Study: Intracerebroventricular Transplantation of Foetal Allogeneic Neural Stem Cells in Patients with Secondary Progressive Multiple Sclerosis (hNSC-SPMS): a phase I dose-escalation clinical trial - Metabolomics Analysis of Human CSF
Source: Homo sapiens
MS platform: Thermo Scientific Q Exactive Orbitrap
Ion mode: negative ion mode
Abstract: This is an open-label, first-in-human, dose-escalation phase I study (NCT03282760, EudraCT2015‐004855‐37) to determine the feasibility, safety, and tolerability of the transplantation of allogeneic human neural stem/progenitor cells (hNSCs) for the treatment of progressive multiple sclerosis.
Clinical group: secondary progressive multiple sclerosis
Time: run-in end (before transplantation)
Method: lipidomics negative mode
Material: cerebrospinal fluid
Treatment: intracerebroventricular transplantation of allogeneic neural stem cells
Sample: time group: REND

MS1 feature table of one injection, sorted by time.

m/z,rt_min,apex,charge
171.0191,2.06,1.6e4,-
321.2106,2.07,1.7e4,-
478.2531,2.07,1.7e4,-
152.0819,2.07,1.4e4,-
140.0818,2.07,1.3e4,-
313.6564,2.08,2.9e4,-
297.5809,2.08,2.2e4,-
132.0555,2.08,1.6e4,-
178.0867,2.08,9.6e3,-
202.0288,2.08,5.5e4,-
291.2004,2.08,5.5e4,-
604.3626,2.09,5.2e4,-
302.0230,2.09,1.8e4,-
466.1105,2.09,1.5e4,-
261.1455,2.09,1.4e4,-
249.1243,2.09,1.0e4,-
540.3312,2.10,2.4e4,-
167.0898,2.10,2.1e4,-
247.1703,2.10,1.8e4,-
510.0099,2.10,1.5e4,-
701.3334,2.10,1.5e4,-
146.0713,2.10,1.4e4,-
142.0862,2.10,1.3e4,-
264.1721,2.10,1.1e4,-
480.3093,2.11,8.6e4,1
636.3501,2.11,1.8e4,-
278.1513,2.11,1.6e4,-
183.0767,2.11,1.5e4,-
311.0630,2.11,1.5e4,-
274.1564,2.11,1.1e4,-
231.0903,2.11,1.0e4,-
473.2830,2.12,5.1e4,-
259.1195,2.12,2.4e4,-
277.2176,2.12,2.1e4,-
301.1446,2.12,1.8e4,-
329.0735,2.12,1.7e4,-
200.1287,2.12,1.5e4,-
378.9843,2.12,1.2e4,-
174.9539,2.12,1.0e4,-
145.0760,2.13,1.1e4,-
249.1356,2.13,1.1e4,-
142.0192,2.13,9.7e3,-
164.8207,2.14,2.8e4,-
222.6835,2.14,2.2e4,-
335.1903,2.14,1.7e4,-
187.0870,2.14,1.6e4,-
198.1243,2.14,1.4e4,-
231.1430,2.14,1.3e4,-
519.2964,2.14,1.3e4,-
206.1293,2.14,1.3e4,-
156.0657,2.14,1.0e4,-
327.0942,2.14,3.1e4,-
165.1022,2.14,2.2e4,-
452.2781,2.14,1.9e4,-
168.0657,2.14,1.8e4,-
407.2654,2.14,1.3e4,-
202.1443,2.14,1.1e4,-
600.1101,2.15,2.6e4,1
216.1237,2.15,2.1e4,-
300.2628,2.15,1.8e4,-
263.1404,2.15,1.3e4,-
214.1891,2.15,1.1e4,-
573.0909,2.15,2.0e4,-
281.2490,2.15,1.9e4,-
407.1454,2.15,1.6e4,-
365.0316,2.15,1.5e4,-
293.1797,2.16,6.7e4,-
506.3252,2.16,2.5e4,-
283.2283,2.16,1.5e4,-
595.1221,2.17,1.8e4,-
238.1448,2.17,1.3e4,-
237.9928,2.17,1.2e4,-
134.0600,2.17,1.2e4,-
635.0373,2.18,3.8e4,-
637.0350,2.18,3.4e4,-
511.0075,2.18,2.2e4,-
156.9800,2.18,1.3e4,-
263.1517,2.18,1.2e4,-
174.0013,2.18,1.1e4,-
331.0528,2.19,9.5e4,-
439.0690,2.19,9.3e4,1
327.2335,2.19,5.0e4,-
313.0433,2.19,4.9e4,-
662.0564,2.19,4.1e4,1
407.0864,2.19,3.4e4,-
537.4162,2.19,2.1e4,-
341.2081,2.19,1.7e4,-
251.1402,2.19,1.7e4,-
177.0661,2.19,1.6e4,-
287.9946,2.19,1.4e4,-
519.1032,2.19,1.2e4,-
253.2173,2.19,1.1e5,1
478.2945,2.19,5.4e4,-
425.0704,2.19,4.0e4,-
552.3314,2.19,2.6e4,-
127.0865,2.19,2.5e4,-
241.1192,2.19,1.4e4,-
219.1135,2.21,3.3e4,-
238.6725,2.22,8.9e4,-
271.0133,2.22,7.3e4,-
378.0037,2.22,7.1e4,-
157.0973,2.22,6.1e4,-
377.0394,2.22,5.0e4,-
243.0356,2.22,4.4e4,-
211.1448,2.22,4.3e4,-
172.0971,2.22,3.4e4,-
214.1445,2.22,2.8e4,-
488.1084,2.22,2.8e4,-
189.1024,2.22,1.8e4,-
499.0721,2.23,1.1e5,1
228.1601,2.23,1.0e5,-
507.1213,2.23,1.0e5,-
463.0956,2.23,1.0e5,-
321.0627,2.23,9.9e4,-
335.5689,2.23,8.9e4,-
206.9964,2.23,8.9e4,-
501.0881,2.23,8.2e4,-
355.9988,2.23,8.0e4,-
221.0488,2.23,7.1e4,-
355.0008,2.23,7.0e4,-
193.0977,2.23,6.5e4,-
526.0906,2.23,6.1e4,-
286.1664,2.23,6.0e4,-
212.1288,2.23,5.9e4,-
171.1130,2.23,5.0e4,-
284.1621,2.23,4.9e4,-
281.9801,2.23,4.6e4,-
303.2332,2.23,4.6e4,-
594.1227,2.23,4.5e4,-
435.0665,2.23,4.1e4,-
465.0934,2.23,4.0e4,-
171.1018,2.23,3.9e4,-
235.9786,2.23,3.7e4,-
253.1554,2.23,3.5e4,-
156.1020,2.23,3.3e4,-
327.1925,2.23,3.2e4,-
524.1120,2.23,3.0e4,-
215.0094,2.23,3.0e4,-
242.1398,2.23,2.7e4,-
473.0627,2.23,2.7e4,-
305.2158,2.23,2.4e4,-
267.1353,2.23,2.3e4,-
156.0658,2.23,2.3e4,-
168.0188,2.23,1.7e4,-
527.0200,2.24,4.9e4,-
284.9916,2.24,3.4e4,-
126.9038,2.24,2.6e4,-
173.0712,2.24,2.4e4,-
159.9779,2.24,1.8e4,-
595.1011,2.25,6.8e4,1
242.1759,2.25,5.1e4,-
284.9743,2.25,2.8e4,-
746.1381,2.25,2.7e4,-
152.0818,2.25,2.2e4,-
299.2592,2.27,8.1e4,-
434.3203,2.27,5.5e4,-
539.4316,2.27,4.3e4,-
213.1239,2.27,3.0e4,-
445.3322,2.27,3.0e4,-
508.0314,2.27,2.5e4,-
174.9917,2.27,2.3e4,-
167.0897,2.27,3.3e4,-
221.1543,2.27,3.0e4,-
375.1808,2.27,2.2e4,-
390.3124,2.27,2.0e4,-
297.2437,2.28,1.1e5,-
179.0558,2.28,5.6e4,-
203.0291,2.28,3.7e4,-
552.3307,2.28,3.1e4,-
226.0118,2.28,2.4e4,-
210.1130,2.28,2.4e4,-
453.0909,2.28,2.4e4,-
154.0974,2.28,1.9e4,-
432.3052,2.29,6.8e4,-
225.1854,2.29,2.5e4,-
409.2362,2.29,2.5e4,-
213.1855,2.30,1.1e5,-
493.0691,2.30,4.4e4,-
165.1021,2.30,2.8e4,-
205.0976,2.30,2.4e4,-
138.0912,2.30,1.9e4,-
267.2330,2.30,2.4e4,-
174.0665,2.30,1.9e4,-
391.0199,2.31,5.7e4,-
267.1715,2.31,2.5e4,-
227.1076,2.31,2.5e4,-
238.1557,2.31,2.4e4,-
257.1510,2.31,2.3e4,-
158.0812,2.31,2.2e4,-
213.0253,2.31,2.0e4,-
164.0707,2.31,2.0e4,-
432.1235,2.31,1.8e4,-
504.0364,2.32,4.1e4,-
433.1023,2.32,3.0e4,-
262.1560,2.32,2.9e4,-
136.9719,2.32,2.0e4,-
168.0189,2.32,1.9e4,-
164.8211,2.33,1.0e5,-
152.9671,2.33,7.5e4,-
225.0614,2.33,7.4e4,-
179.0193,2.33,6.0e4,-
280.9820,2.33,5.7e4,-
207.0873,2.33,4.9e4,-
147.0292,2.33,4.9e4,-
180.1022,2.33,4.2e4,-
211.0459,2.33,3.5e4,-
195.0144,2.33,3.4e4,-
210.1243,2.33,3.3e4,-
151.9873,2.33,3.0e4,-
227.1651,2.33,2.2e4,-
168.0656,2.33,2.0e4,-
147.0553,2.33,1.7e4,-
389.8759,2.33,1.0e5,-
193.0351,2.33,6.4e4,-
169.0337,2.33,5.0e4,-
674.1283,2.33,4.0e4,1
153.0022,2.33,3.3e4,-
162.0663,2.33,2.5e4,-
284.1698,2.33,2.4e4,-
388.2741,2.34,1.0e5,-
247.0310,2.34,7.3e4,-
519.1036,2.34,3.1e4,-
253.1556,2.34,1.9e4,-
488.1084,2.35,5.0e4,-
455.0702,2.35,4.0e4,-
133.9847,2.35,3.9e4,-
166.9928,2.35,2.9e4,-
168.0435,2.35,2.8e4,-
127.0864,2.35,2.3e4,-
233.1294,2.35,1.7e4,-
232.9244,2.36,1.1e5,-
429.0469,2.36,9.7e4,1
359.0476,2.36,9.1e4,-
471.0666,2.36,9.1e4,-
579.0696,2.36,9.0e4,1
208.9758,2.36,8.0e4,-
507.1392,2.36,7.7e4,-
731.0665,2.36,6.7e4,-
463.3280,2.36,6.4e4,-
821.1167,2.36,5.8e4,-
274.9719,2.36,5.8e4,-
154.9463,2.36,5.7e4,-
472.0667,2.36,5.2e4,-
803.1068,2.36,5.0e4,-
397.2449,2.36,4.7e4,-
306.9613,2.36,4.5e4,-
491.0903,2.36,4.2e4,-
508.0307,2.36,3.9e4,-
507.0141,2.36,3.7e4,-
270.1818,2.36,2.7e4,-
508.3408,2.36,2.7e4,-
231.1346,2.36,2.5e4,-
539.4315,2.36,2.4e4,-
504.3098,2.37,9.7e4,-
745.1393,2.37,7.7e4,1
244.9974,2.37,7.4e4,-
457.0645,2.37,6.3e4,-
305.9641,2.37,6.1e4,-
479.1086,2.37,5.9e4,-
506.0157,2.37,5.7e4,-
490.9988,2.37,5.0e4,-
287.0447,2.37,5.0e4,-
473.1093,2.37,4.9e4,-
434.0118,2.37,3.8e4,-
517.0301,2.37,3.7e4,-
388.8649,2.37,3.6e4,-
235.1449,2.37,2.4e4,-
371.1201,2.38,9.2e4,-
226.1443,2.38,4.5e4,-
155.0816,2.38,3.6e4,-
265.1558,2.38,2.8e4,-
209.0930,2.38,2.3e4,-
190.9854,2.38,1.5e4,-
655.4221,2.39,8.5e4,-
202.0290,2.39,6.1e4,-
500.2780,2.39,3.8e4,-
185.1176,2.39,3.2e4,-
476.2782,2.40,7.4e4,-
506.0522,2.40,4.1e4,-
597.0808,2.41,9.2e4,1
135.0463,2.41,6.8e4,-
203.0289,2.41,3.9e4,-
430.0169,2.42,8.8e4,-
316.0578,2.42,7.2e4,-
301.0409,2.42,6.9e4,-
473.2830,2.42,6.6e4,-
433.0299,2.42,5.1e4,-
213.1492,2.42,5.0e4,-
525.0412,2.42,3.8e4,-
242.2209,2.42,3.8e4,-
137.0264,2.42,2.9e4,-
156.9798,2.42,2.3e4,-
261.0417,2.43,9.1e4,-
159.9445,2.43,8.5e4,-
179.9040,2.43,5.1e4,-
593.4787,2.43,4.8e4,-
507.0484,2.43,4.7e4,-
159.9747,2.43,4.7e4,-
430.6853,2.43,4.5e4,3
284.9915,2.43,4.0e4,-
199.1332,2.43,3.9e4,-
598.1304,2.45,1.1e5,-
604.3623,2.45,9.7e4,-
418.9591,2.45,6.6e4,-
759.0436,2.45,5.5e4,-
358.9937,2.45,5.3e4,-
683.0931,2.45,4.7e4,-
659.0266,2.45,3.1e4,-
214.1445,2.45,3.0e4,-
511.0070,2.46,1.0e5,1
242.0384,2.46,7.3e4,-
527.0200,2.46,4.7e4,-
192.9806,2.46,4.1e4,-
284.1622,2.47,4.6e4,-
333.1382,2.47,4.5e4,-
173.0244,2.47,3.1e4,-
177.1024,2.47,2.2e4,-
480.3093,2.48,1.1e5,1
576.0710,2.48,4.6e4,-
157.0860,2.48,3.6e4,-
212.1288,2.48,6.0e4,-
222.3179,2.48,5.2e4,-
238.9548,2.48,4.1e4,-
573.0901,2.48,3.9e4,-
467.2871,2.49,3.6e4,-
184.0975,2.49,3.4e4,-
204.0259,2.49,3.0e4,-
186.1129,2.49,2.5e4,-
168.0657,2.49,2.3e4,-
451.0233,2.50,6.2e4,-
506.0511,2.50,4.0e4,-
327.0940,2.50,3.9e4,-
248.1408,2.50,2.8e4,-
223.1448,2.50,9.7e4,-
463.0956,2.50,7.0e4,-
259.1189,2.50,5.5e4,-
415.3070,2.50,3.8e4,-
155.0814,2.50,3.4e4,-
583.3813,2.50,3.3e4,-
167.0898,2.50,3.1e4,-
141.0658,2.50,3.0e4,-
150.0549,2.50,1.8e4,-
154.0863,2.51,9.1e4,-
567.0890,2.51,8.9e4,-
148.0758,2.51,7.7e4,-
152.0707,2.51,4.0e4,-
210.1242,2.51,3.5e4,-
161.0710,2.51,2.5e4,-
166.0977,2.51,2.3e4,-
179.0558,2.52,9.8e4,-
253.0749,2.52,7.7e4,-
355.0009,2.52,5.0e4,-
493.0692,2.52,4.8e4,-
356.9968,2.52,3.7e4,-
125.0707,2.52,1.8e4,-
748.1473,2.53,1.0e5,-
595.4943,2.53,7.5e4,-
313.0424,2.54,8.9e4,-
450.0617,2.54,8.9e4,-
461.3907,2.56,9.7e4,-
393.0705,2.56,9.4e4,-
223.6765,2.56,8.2e4,-
226.9868,2.56,8.0e4,-
526.1101,2.56,7.9e4,-
432.1241,2.56,7.7e4,-
242.2209,2.56,4.2e4,-
535.0986,2.57,1.1e5,-
355.9988,2.57,8.6e4,-
143.1067,2.57,3.1e4,-
708.0771,2.59,1.1e5,-
1136.2224,2.59,1.0e5,-
504.1223,2.59,9.5e4,-
526.0910,2.59,6.1e4,-
303.0032,2.59,5.4e4,-
168.1020,2.59,4.5e4,-
388.0614,2.60,8.0e4,-
305.1977,2.60,7.7e4,-
127.0500,2.60,2.7e4,-
226.0069,2.61,1.1e5,-
165.2611,2.61,9.9e4,-
1133.2231,2.61,9.6e4,-
297.5815,2.61,7.9e4,-
302.0058,2.61,7.0e4,-
149.1983,2.61,6.8e4,-
152.9670,2.61,6.1e4,-
164.8201,2.61,5.8e4,-
317.0549,2.61,5.5e4,-
303.2334,2.62,7.3e4,-
168.0400,2.62,6.2e4,-
182.0815,2.62,4.7e4,-
407.2653,2.63,1.0e5,-
150.0663,2.63,1.0e5,-
141.0658,2.63,4.4e4,-
180.1020,2.63,3.8e4,-
155.0815,2.63,2.6e4,-
655.4218,2.64,6.3e4,-
850.2221,2.64,6.2e4,-
197.1291,2.64,4.3e4,-
191.9831,2.64,3.9e4,-
138.0549,2.65,3.1e4,-
